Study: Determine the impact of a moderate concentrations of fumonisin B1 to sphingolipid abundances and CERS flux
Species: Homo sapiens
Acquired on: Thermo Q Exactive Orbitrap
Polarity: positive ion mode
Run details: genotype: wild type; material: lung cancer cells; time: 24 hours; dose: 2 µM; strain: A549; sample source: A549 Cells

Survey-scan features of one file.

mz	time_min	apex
612.593	16.87	1.5e5
908.771	16.90	9.5e5
1572.431	16.90	3.1e5
1500.075	16.90	2.3e5
1575.431	16.91	5.1e5
834.756	16.92	6.9e5
1577.429	16.92	2.4e5
913.727	16.93	1.5e5
910.778	16.94	2.0e5
947.791	16.97	9.4e5
951.742	16.98	2.0e5
948.794	17.00	3.1e5
946.787	17.01	1.4e6
703.622	17.01	2.2e5
550.593	17.02	1.9e5
839.788	17.02	1.7e5
698.666	17.03	3.2e5
663.629	17.05	1.9e5
1002.762	17.05	1.9e5
996.803	17.05	1.8e6
1452.065	17.05	1.7e5
952.746	17.05	1.4e5
1475.994	17.06	2.3e5
1001.758	17.07	2.3e5
997.806	17.08	1.5e6
1449.056	17.08	1.2e6
1454.011	17.08	5.6e5
887.690	17.08	1.5e5
1432.029	17.10	2.7e5
929.778	17.10	1.6e5
1451.062	17.11	4.9e5
882.735	17.12	5.4e5
998.810	17.12	4.9e5
928.774	17.12	2.7e5
1456.018	17.12	2.3e5
730.641	17.13	1.6e5
1434.035	17.13	1.4e5
1034.802	17.14	1.9e5
724.682	17.16	4.7e5
729.638	17.16	3.0e5
371.163	17.16	2.2e5
689.645	17.18	2.3e5
1034.302	17.19	1.7e5
357.147	17.20	1.9e5
798.747	17.23	5.2e5
790.839	17.23	1.5e5
801.695	17.27	6.5e5
551.504	17.27	2.6e5
523.473	17.28	3.4e5
873.775	17.29	6.0e5
970.787	17.29	4.7e5
817.669	17.30	1.4e5
971.791	17.32	3.5e5
872.771	17.36	1.0e6
533.530	17.36	1.5e5
1476.075	17.37	9.2e5
1480.027	17.37	4.8e5
874.778	17.37	1.9e5
877.727	17.37	1.9e5
1503.012	17.37	1.7e5
1475.072	17.39	9.3e5
1458.045	17.39	2.2e5
1502.009	17.39	1.8e5
1478.081	17.42	1.7e5
923.791	17.43	1.0e6
721.590	17.44	1.1e6
884.772	17.44	2.0e5
737.564	17.47	2.3e5
750.698	17.48	3.2e5
397.147	17.48	1.5e5
860.771	17.49	2.1e5
935.790	17.51	2.8e5
927.743	17.51	2.6e5
369.352	17.52	1.7e6
922.787	17.52	1.6e6
755.653	17.52	2.4e5
823.759	17.52	2.0e5
1177.331	17.52	1.9e5
723.597	17.52	1.6e5
861.775	17.52	1.5e5
924.794	17.53	3.5e5
751.701	17.53	1.8e5
934.787	17.54	4.2e5
998.810	17.55	2.5e5
734.702	17.55	2.0e5
928.746	17.55	1.8e5
822.756	17.57	3.1e5
736.648	17.58	1.8e6
486.457	17.58	1.5e6
500.473	17.58	5.4e5
972.803	17.58	4.6e5
730.687	17.58	3.1e5
1175.832	17.58	2.3e5
666.619	17.59	1.1e6
671.575	17.59	8.3e5
752.622	17.59	4.6e5
325.126	17.80	2.9e5
984.561	17.85	2.8e5
627.536	17.86	1.8e5
439.886	18.04	2.7e5
572.864	18.30	2.1e5
616.827	18.45	1.6e5
594.845	18.51	2.0e5
